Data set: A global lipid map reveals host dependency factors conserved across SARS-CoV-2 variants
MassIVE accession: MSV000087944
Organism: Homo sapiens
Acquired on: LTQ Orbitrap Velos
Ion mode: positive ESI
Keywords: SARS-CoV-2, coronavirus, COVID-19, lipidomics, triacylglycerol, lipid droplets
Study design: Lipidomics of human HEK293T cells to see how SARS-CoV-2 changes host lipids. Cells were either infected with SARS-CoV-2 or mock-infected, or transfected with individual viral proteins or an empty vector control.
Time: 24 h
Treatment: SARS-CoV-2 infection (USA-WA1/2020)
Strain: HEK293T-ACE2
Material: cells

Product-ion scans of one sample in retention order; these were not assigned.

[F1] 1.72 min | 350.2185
101.138:0.057;115.142:0.093;125.022:0.038;143.065:0.055;144.156:0.036;151.123:0.041;170.104:0.038;171.082:0.740;188.147:0.046;189.199:0.051;213.148:0.042;218.118:0.792;219.770:0.092;222.150:0.055;236.203:0.043;247.971:0.056;261.214:0.036;262.188:0.067;272.135:0.039;276.168:0.135;287.179:0.050;290.301:0.201;291.261:0.065;292.279:0.095;294.308:0.036;304.246:0.111;305.116:0.055;306.204:0.065;308.321:0.106;314.263:0.107;315.219:0.098;320.338:0.042;322.175:0.037;331.176:0.062;332.234:1.000;333.167:0.189

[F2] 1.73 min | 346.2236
99.076:0.089;109.110:0.120;113.099:0.070;119.122:0.070;139.159:0.063;153.185:0.061;155.151:0.059;161.086:0.078;169.149:0.165;183.093:0.080;185.093:0.118;196.133:0.068;206.197:0.080;209.095:0.079;216.134:0.387;225.181:0.095;227.143:0.123;235.121:0.142;241.083:0.078;249.148:0.073;250.181:0.063;256.296:0.068;260.272:0.057;272.207:0.108;276.172:0.057;283.182:0.373;286.125:0.325;287.117:0.108;290.135:0.091;301.063:0.391;304.187:0.107;310.283:0.096;311.206:0.168;312.145:0.155;328.184:1.000;329.229:0.821

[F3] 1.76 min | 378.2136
97.104:0.054;101.051:0.049;113.072:0.029;114.998:0.099;123.088:0.125;139.120:0.067;141.134:0.062;163.155:0.023;169.104:0.035;179.207:0.026;183.088:0.059;192.005:0.034;210.178:0.028;246.225:0.030;248.235:0.036;251.299:0.027;257.202:0.025;263.210:0.029;265.263:0.047;274.711:0.060;277.240:0.025;278.211:0.030;290.243:0.027;297.133:0.050;304.203:0.022;306.268:0.025;314.286:0.022;315.150:0.095;317.382:0.024;318.200:0.130;319.286:0.023;336.353:0.066;342.347:0.073;343.335:0.027;360.251:1.000;361.221:0.154

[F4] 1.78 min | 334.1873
95.018:0.114;97.063:0.166;101.115:0.287;109.138:0.125;111.041:0.161;115.156:0.169;123.112:0.113;129.104:0.073;139.136:0.100;149.116:0.210;155.084:0.104;164.126:0.083;167.166:0.099;168.990:0.200;171.140:0.215;180.142:0.074;187.115:0.114;218.271:0.090;220.214:0.113;235.204:0.081;246.218:0.064;256.843:0.093;267.235:0.062;271.242:0.124;274.261:0.086;275.247:0.199;276.090:0.113;288.256:0.174;289.135:0.169;290.101:0.123;298.332:0.082;299.070:0.078;306.323:0.121;315.239:0.078;316.203:1.000;317.146:0.479

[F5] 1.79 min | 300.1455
99.044:0.056;109.102:0.042;112.103:0.114;114.038:0.121;128.143:0.152;139.097:0.057;142.112:0.065;153.151:0.046;161.185:0.110;168.073:0.152;169.121:0.080;182.213:0.062;186.193:0.138;188.160:0.087;200.113:0.151;201.226:0.112;222.063:0.079;226.262:0.093;237.060:0.208;239.209:0.077;240.184:0.200;241.090:0.130;242.080:0.122;243.167:0.048;244.226:0.067;255.242:0.307;257.283:0.044;258.211:0.175;264.228:0.187;265.274:0.087;268.337:0.142;276.949:0.054;282.262:1.000;283.205:0.669;283.926:0.041;290.784:0.051

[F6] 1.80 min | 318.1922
97.120:0.256;99.085:0.198;109.127:0.096;113.086:0.142;115.097:0.074;127.145:0.078;137.109:0.063;140.948:0.072;151.124:0.099;153.112:0.074;156.949:0.314;164.163:0.088;165.030:0.071;169.131:0.098;183.105:0.085;189.161:0.095;202.999:0.060;204.099:0.057;211.130:0.063;219.175:0.053;230.189:0.105;241.122:0.087;244.097:0.059;255.250:0.177;256.095:0.058;258.099:0.124;259.106:0.079;260.139:0.145;273.237:0.146;276.212:0.060;277.075:0.049;282.228:0.201;283.221:0.135;299.272:0.075;300.255:0.711;301.156:1.000

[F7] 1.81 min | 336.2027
99.116:0.029;109.040:0.028;111.132:0.041;115.110:0.082;123.038:0.135;124.077:0.029;137.183:0.078;157.188:0.048;164.137:0.060;165.155:0.059;167.146:0.049;176.156:0.029;178.136:0.036;181.162:0.038;196.202:0.052;204.110:0.043;218.232:0.028;220.251:0.064;222.218:0.086;235.975:0.049;237.289:0.037;242.299:0.035;243.179:0.036;248.181:0.095;262.299:0.097;273.171:0.038;276.250:0.124;277.227:0.053;278.219:0.104;290.329:0.065;291.195:0.087;293.180:0.066;294.162:0.037;300.325:0.166;318.267:1.000;319.250:0.246

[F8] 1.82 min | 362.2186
97.128:0.092;113.017:0.090;115.103:0.057;121.038:0.060;123.097:0.048;137.061:0.078;141.168:0.110;157.138:0.054;163.064:0.091;165.186:0.090;169.070:0.047;192.122:0.068;214.137:0.053;218.250:0.058;219.068:0.077;220.117:0.070;232.182:0.152;233.286:0.073;243.299:0.053;246.172:0.065;263.140:0.047;267.258:0.091;281.160:0.086;284.976:0.059;292.218:0.047;299.126:0.183;302.246:0.109;303.183:0.100;307.201:0.052;316.330:0.161;317.178:0.282;326.320:0.084;327.231:0.072;334.123:0.047;344.249:1.000;345.154:0.639

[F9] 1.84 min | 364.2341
99.090:0.055;101.075:0.042;109.075:0.067;115.071:0.048;123.071:0.162;157.087:0.043;169.038:0.088;178.083:0.043;203.070:0.071;205.236:0.049;209.039:0.036;233.188:0.047;234.184:0.065;236.193:0.038;250.110:0.051;251.078:0.129;265.158:0.040;271.269:0.035;276.134:0.086;288.185:0.040;290.354:0.057;301.053:0.181;304.262:0.151;305.165:0.122;306.319:0.086;307.163:0.073;308.161:0.047;318.330:0.039;319.231:0.036;320.207:0.045;321.142:0.042;327.292:0.034;328.386:0.102;329.151:0.059;346.115:1.000;347.206:0.306

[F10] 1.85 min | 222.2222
164.107:0.008;170.926:0.007;180.103:0.007;180.176:0.013;204.139:0.019;222.222:1.000

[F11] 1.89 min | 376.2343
109.039:0.070;111.074:0.056;113.069:0.095;115.085:0.111;122.968:0.130;125.111:0.080;127.081:0.050;137.034:0.066;153.044:0.070;165.064:0.048;169.161:0.139;173.130:0.047;183.131:0.191;195.053:0.048;217.098:0.048;222.265:0.055;225.160:0.060;244.087:0.079;245.983:0.178;260.152:0.086;288.107:0.101;294.155:0.069;295.150:0.159;313.147:0.335;316.195:0.258;325.026:0.070;330.312:0.160;331.121:0.252;332.305:0.100;333.090:0.049;334.007:0.097;340.179:0.096;341.187:0.176;348.305:0.068;358.205:1.000;359.197:0.196

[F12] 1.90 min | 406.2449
109.133:0.092;121.138:0.063;123.016:0.055;141.081:0.045;151.049:0.118;155.126:0.051;164.934:0.052;167.098:0.050;179.157:0.057;181.175:0.044;205.139:0.046;219.115:0.076;220.217:0.068;243.169:0.044;249.223:0.050;250.314:0.056;251.140:0.051;276.184:0.149;290.145:0.065;318.272:0.084;325.245:0.096;328.221:0.058;332.236:0.097;343.106:0.103;346.246:0.184;347.304:0.059;348.198:0.097;360.304:0.071;361.272:0.119;362.153:0.086;363.188:0.057;364.286:0.085;370.339:0.118;371.189:0.096;388.303:1.000;389.248:0.247

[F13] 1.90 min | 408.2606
97.111:0.060;101.096:0.034;109.090:0.036;111.115:0.067;113.079:0.056;115.122:0.051;123.102:0.083;131.108:0.037;153.119:0.038;157.041:0.050;169.022:0.038;238.135:0.044;252.137:0.034;278.308:0.117;294.209:0.054;295.252:0.035;309.272:0.036;320.322:0.042;321.131:0.038;326.652:0.040;334.149:0.046;345.232:0.061;347.298:0.065;348.268:0.236;349.211:0.042;350.245:0.040;351.292:0.073;362.357:0.103;363.237:0.097;364.181:0.067;365.224:0.039;372.307:0.079;373.306:0.065;389.388:0.132;390.273:1.000;391.241:0.145

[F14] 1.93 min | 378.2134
97.091:0.129;98.028:0.036;101.070:0.096;109.089:0.042;111.130:0.109;113.136:0.039;115.120:0.057;123.161:0.141;131.166:0.049;141.167:0.086;156.905:0.035;165.151:0.041;169.143:0.046;183.155:0.098;185.134:0.045;235.292:0.043;248.145:0.045;249.046:0.046;250.231:0.040;264.090:0.043;265.300:0.094;275.897:0.091;291.075:0.039;297.065:0.056;304.299:0.079;315.270:0.125;318.236:0.254;320.249:0.061;321.319:0.066;332.317:0.055;334.387:0.076;336.312:0.077;342.261:0.125;343.238:0.045;360.279:1.000;361.316:0.089

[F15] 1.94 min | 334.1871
97.112:0.375;101.098:0.262;111.079:0.237;113.047:0.380;115.126:0.281;123.078:0.283;134.101:0.061;139.128:0.073;140.944:0.083;149.129:0.350;155.063:0.146;163.214:0.060;167.074:0.161;169.027:0.168;171.134:0.281;180.190:0.126;204.139:0.167;206.079:0.065;218.160:0.086;222.239:0.125;225.142:0.066;235.220:0.107;248.279:0.160;263.227:0.088;267.092:0.089;270.982:0.090;274.123:0.353;275.211:0.133;276.227:0.115;277.266:0.072;288.352:0.116;289.143:0.077;290.138:0.062;299.057:0.251;316.184:1.000;317.144:0.532

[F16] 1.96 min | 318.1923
95.073:0.066;99.114:0.099;109.099:0.100;111.102:0.134;113.018:0.251;121.140:0.063;137.138:0.092;139.069:0.061;147.065:0.061;157.022:0.091;160.203:0.068;164.159:0.153;180.210:0.109;189.192:0.098;197.110:0.061;206.229:0.110;209.166:0.064;215.192:0.096;219.224:0.068;232.252:0.079;237.132:0.112;241.243:0.072;245.162:0.072;255.162:0.122;258.252:0.373;259.096:0.079;260.269:0.087;273.267:0.177;274.214:0.081;276.198:0.078;281.149:0.080;282.245:0.127;283.183:0.432;299.148:0.155;300.217:0.954;301.155:1.000

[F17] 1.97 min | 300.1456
88.052:0.029;95.126:0.043;100.107:0.084;113.132:0.063;115.102:0.056;127.031:0.079;128.034:0.036;151.090:0.065;152.084:0.115;153.107:0.071;168.165:0.045;171.169:0.078;189.091:0.046;194.029:0.056;195.110:0.048;197.093:0.034;200.133:0.138;209.176:0.058;210.062:0.045;212.252:0.057;222.059:0.030;223.246:0.071;237.247:0.059;240.146:0.229;241.184:0.059;242.024:0.050;253.822:0.201;254.980:0.477;255.902:0.071;258.214:0.070;260.037:0.048;264.023:0.067;265.137:0.083;272.240:0.104;282.127:1.000;283.149:0.633

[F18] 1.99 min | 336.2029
85.062:0.039;97.104:0.078;109.083:0.067;115.120:0.040;123.117:0.117;137.137:0.046;138.071:0.051;149.175:0.040;155.168:0.044;162.187:0.044;164.149:0.036;169.081:0.077;177.209:0.043;179.028:0.049;180.148:0.052;222.212:0.057;234.267:0.057;236.285:0.038;242.989:0.044;248.299:0.038;258.187:0.048;261.197:0.114;262.228:0.034;264.056:0.057;274.247:0.038;278.189:0.081;279.208:0.032;290.239:0.108;291.090:0.045;292.162:0.032;300.134:0.146;301.179:0.063;317.355:0.057;318.225:1.000;319.138:0.247;327.303:0.039

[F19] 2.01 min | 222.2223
180.103:0.006;180.175:0.013;204.104:0.007;204.139:0.018;222.222:1.000

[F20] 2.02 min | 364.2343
97.087:0.090;109.151:0.064;111.051:0.064;113.134:0.067;115.059:0.163;123.113:0.246;137.038:0.086;138.063:0.074;139.121:0.062;143.155:0.075;164.184:0.086;169.091:0.179;234.160:0.083;248.202:0.119;251.119:0.323;261.139:0.062;265.077:0.089;266.209:0.064;267.201:0.072;271.298:0.073;272.232:0.076;276.285:0.117;277.223:0.115;290.149:0.117;301.240:0.201;304.273:0.241;306.248:0.073;320.069:0.083;322.272:0.092;327.211:0.072;328.153:0.116;329.266:0.074;332.090:0.075;345.260:0.230;346.243:1.000;347.147:0.280

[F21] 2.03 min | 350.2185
111.092:0.025;115.038:0.024;115.094:0.094;123.080:0.029;133.104:0.085;135.084:0.059;143.089:0.104;171.121:1.000;175.078:0.023;176.226:0.028;218.157:0.078;233.020:0.033;241.738:0.025;278.963:0.026;292.694:0.032;332.187:0.063;332.223:0.061;332.261:0.058

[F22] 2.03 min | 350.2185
87.123:0.026;111.104:0.029;115.064:0.033;117.139:0.026;123.101:0.046;139.092:0.033;141.148:0.028;143.032:0.099;144.167:0.037;160.063:0.029;163.955:0.040;171.062:0.787;180.176:0.045;187.155:0.038;190.141:0.029;194.184:0.035;196.226:0.036;203.232:0.038;218.245:0.477;220.159:0.039;222.255:0.030;274.159:0.034;276.094:0.090;279.315:0.026;287.132:0.037;288.134:0.052;290.064:0.193;292.309:0.038;297.177:0.027;304.308:0.052;308.276:0.062;309.149:0.025;314.290:0.094;322.303:0.054;332.211:1.000;333.284:0.141

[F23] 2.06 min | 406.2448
97.041:0.068;121.074:0.043;123.156:0.070;164.185:0.050;169.077:0.078;187.156:0.055;195.105:0.040;203.208:0.052;219.196:0.046;225.272:0.057;249.092:0.047;251.207:0.040;268.133:0.050;276.238:0.093;277.158:0.052;318.279:0.070;320.352:0.043;327.275:0.042;332.230:0.051;334.075:0.038;335.373:0.061;343.119:0.112;346.363:0.234;347.279:0.043;348.335:0.075;349.243:0.048;358.928:0.037;360.406:0.120;361.306:0.121;362.340:0.076;370.268:0.088;371.312:0.052;376.242:0.043;387.298:0.144;388.323:1.000;389.191:0.232

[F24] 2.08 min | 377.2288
123.141:0.106;137.159:0.030;191.120:0.032;193.134:0.049;195.173:0.028;197.239:0.032;207.203:0.042;209.144:0.044;219.172:0.053;222.933:0.063;231.061:0.035;237.136:0.032;239.166:0.054;247.165:0.039;249.282:0.058;261.209:0.031;263.183:0.029;277.230:0.037;278.306:0.039;289.193:0.160;297.157:0.053;299.288:0.029;303.212:0.091;313.329:0.030;315.145:0.045;317.141:0.172;319.229:0.084;320.097:0.039;323.198:0.031;331.204:0.081;332.309:0.031;333.211:0.065;341.247:0.073;349.288:0.027;359.198:1.000;360.271:0.128

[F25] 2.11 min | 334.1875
97.103:0.323;101.035:0.266;109.005:0.243;111.069:0.102;113.014:0.199;115.099:0.118;123.103:0.112;131.012:0.125;149.171:0.288;153.127:0.062;155.121:0.071;157.008:0.063;163.197:0.066;165.063:0.065;167.099:0.090;169.050:0.233;171.065:0.342;178.147:0.083;179.120:0.111;180.195:0.074;202.166:0.085;210.136:0.075;211.124:0.057;228.150:0.066;235.266:0.108;241.284:0.068;260.291:0.106;271.207:0.096;274.229:0.169;276.214:0.111;289.201:0.161;290.273:0.086;291.928:0.160;315.379:0.062;316.224:1.000;317.242:0.314

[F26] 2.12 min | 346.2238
99.093:0.070;101.126:0.094;121.149:0.107;123.084:0.158;127.092:0.096;137.062:0.080;145.012:0.076;151.057:0.102;153.185:0.079;156.122:0.071;169.165:0.165;171.147:0.117;195.193:0.071;209.231:0.110;216.251:0.116;234.997:0.072;241.083:0.191;249.086:0.110;255.091:0.073;256.150:0.070;257.166:0.112;258.194:0.213;269.122:0.123;271.166:0.112;272.182:0.107;283.193:0.401;285.699:0.293;288.080:0.116;290.307:0.093;299.733:0.110;301.068:0.313;304.102:0.079;311.090:0.597;318.339:0.100;328.241:1.000;329.245:0.873

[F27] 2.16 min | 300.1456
122.140:0.023;126.100:0.032;132.166:0.028;142.045:0.023;151.119:0.023;152.100:0.024;153.031:0.034;163.090:0.042;168.168:0.090;170.152:0.048;171.224:0.042;172.119:0.046;181.013:0.029;197.197:0.033;198.099:0.038;200.224:0.039;203.153:0.036;205.181:0.041;213.088:0.021;222.202:0.032;223.258:0.021;226.191:0.053;227.117:0.039;238.185:0.034;240.239:0.130;241.178:0.051;242.143:0.072;243.138:0.028;244.218:0.027;255.081:0.428;258.316:0.047;282.162:1.000;283.262:0.519;291.012:0.034

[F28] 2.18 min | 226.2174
100.100:0.422;112.107:0.068;113.049:0.066;122.154:0.202;123.165:0.153;124.120:0.051;126.137:0.022;136.114:0.465;137.101:0.127;138.058:0.245;139.185:0.056;141.123:0.214;148.113:0.039;150.106:0.884;154.081:0.167;155.157:0.295;156.204:0.063;166.185:0.617;167.186:0.057;168.169:0.091;169.180:0.021;181.167:0.055;184.108:0.138;190.245:0.138;192.229:0.603;193.188:0.431;194.205:0.471;208.151:1.000;209.180:0.986

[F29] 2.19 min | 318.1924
80.074:0.076;83.073:0.054;115.136:0.161;123.100:0.075;127.093:0.100;137.120:0.062;138.089:0.070;159.072:0.055;165.114:0.052;167.181:0.075;169.152:0.082;176.027:0.056;177.134:0.077;184.166:0.057;195.206:0.118;198.109:0.059;199.144:0.298;204.030:0.070;221.148:0.158;221.998:0.062;230.130:0.054;255.239:0.179;257.102:0.064;258.243:0.066;259.150:0.079;260.197:0.114;270.115:0.089;273.207:0.211;274.332:0.059;277.099:0.050;282.170:0.061;283.095:0.219;290.308:0.120;299.188:0.153;300.273:1.000;301.187:0.848

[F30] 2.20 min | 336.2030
97.108:0.079;99.107:0.049;101.075:0.045;115.111:0.077;123.024:0.118;152.138:0.063;155.175:0.051;162.150:0.052;164.157:0.099;181.182:0.048;189.179:0.052;195.124:0.043;206.086:0.076;209.157:0.065;222.227:0.119;243.155:0.042;248.230:0.051;261.202:0.047;262.238:0.118;269.241:0.045;274.232:0.048;276.216:0.195;277.223:0.106;278.292:0.173;279.294:0.070;280.259:0.045;282.272:0.047;290.129:0.105;291.076:0.049;292.233:0.051;293.286:0.058;294.211:0.066;300.300:0.141;301.297:0.086;318.252:1.000;319.201:0.148

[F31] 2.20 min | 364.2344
101.011:0.078;109.022:0.100;111.070:0.090;123.113:0.162;125.034:0.086;137.105:0.095;141.111:0.052;165.103:0.074;169.009:0.231;177.054:0.067;201.130:0.061;224.918:0.060;227.215:0.053;234.161:0.053;242.961:0.083;248.152:0.073;250.269:0.098;251.154:0.159;259.023:0.072;267.137:0.065;269.245:0.062;283.145:0.070;293.151:0.095;301.135:0.172;302.329:0.124;303.273:0.056;304.210:0.117;306.215:0.090;318.238:0.130;319.192:0.098;328.315:0.091;329.126:0.108;345.354:0.261;346.193:1.000;347.182:0.471;355.659:0.748

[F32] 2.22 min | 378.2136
99.105:0.078;113.101:0.114;115.126:0.071;123.053:0.124;137.059:0.076;139.103:0.055;141.139:0.071;157.027:0.077;183.131:0.097;192.182:0.061;195.119:0.068;207.235:0.052;221.888:0.053;229.840:0.078;231.145:0.072;248.177:0.056;265.257:0.050;290.318:0.098;297.320:0.046;298.126:0.051;304.207:0.099;315.191:0.152;316.386:0.088;317.280:0.104;318.230:0.156;318.998:0.052;320.247:0.045;334.308:0.100;342.304:0.135;346.339:0.058;350.341:0.061;355.704:0.266;360.184:1.000;361.133:0.147;369.187:0.328;369.809:0.165

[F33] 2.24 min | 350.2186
91.021:0.036;94.945:0.032;115.095:0.095;133.105:0.127;135.084:0.050;143.090:0.118;162.130:0.035;162.965:0.036;164.107:0.031;171.121:1.000;218.159:0.086;221.764:0.034;230.993:0.097;258.710:0.033;270.972:0.065;271.042:0.033;290.177:0.041;332.188:0.096;332.225:0.149;332.261:0.044

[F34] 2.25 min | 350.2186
97.103:0.053;125.130:0.037;143.081:0.078;144.096:0.035;152.142:0.037;162.184:0.037;164.114:0.040;170.180:0.038;171.106:0.561;178.078:0.034;192.188:0.040;196.242:0.054;199.204:0.047;203.038:0.040;217.278:0.078;218.197:0.494;220.152:0.036;221.016:0.097;230.906:0.090;245.171:0.034;247.283:0.035;251.107:0.044;276.257:0.074;278.267:0.035;287.216:0.062;289.225:0.116;290.170:0.185;292.140:0.108;305.251:0.072;308.134:0.050;314.258:0.089;315.297:0.089;331.325:0.048;332.232:1.000;333.294:0.184;341.314:0.047

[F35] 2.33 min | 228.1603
99.032:0.026;112.984:0.028;123.129:0.072;126.004:0.023;128.127:0.038;138.101:0.026;143.083:0.030;152.146:0.082;154.085:0.035;156.191:0.064;168.135:0.155;169.105:0.257;170.200:0.157;171.167:0.034;172.147:0.022;181.050:0.023;182.208:0.331;183.155:0.033;186.157:0.073;193.200:0.054;196.216:0.065;208.093:0.024;210.083:1.000;211.174:0.257

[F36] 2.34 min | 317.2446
256.158:0.024;256.192:1.000;256.228:0.587;317.244:0.253

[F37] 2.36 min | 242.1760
109.128:0.022;115.022:0.022;123.166:0.024;126.116:0.042;140.132:0.026;142.151:0.276;154.181:0.038;155.163:0.068;159.997:0.026;164.089:0.065;166.134:0.023;170.208:0.055;178.963:0.028;180.134:0.047;181.186:0.062;182.190:0.092;183.231:0.032;184.183:0.026;186.126:0.031;200.183:0.104;206.175:0.047;207.158:0.173;224.125:1.000;225.172:0.321

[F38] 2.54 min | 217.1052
89.003:0.069;99.123:0.024;135.014:0.036;155.183:0.176;156.158:0.043;157.033:0.023;159.158:0.078;161.169:0.039;172.094:0.024;173.151:0.180;184.999:0.105;189.184:0.129;199.113:1.000

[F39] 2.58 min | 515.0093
104.993:0.240;186.996:1.000;269.000:0.923

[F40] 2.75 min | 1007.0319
514.952:0.037;677.503:0.022;678.901:0.151;760.365:0.036;761.060:0.062;840.470:0.031;842.106:0.569;843.023:1.000;923.297:0.038;924.752:0.333
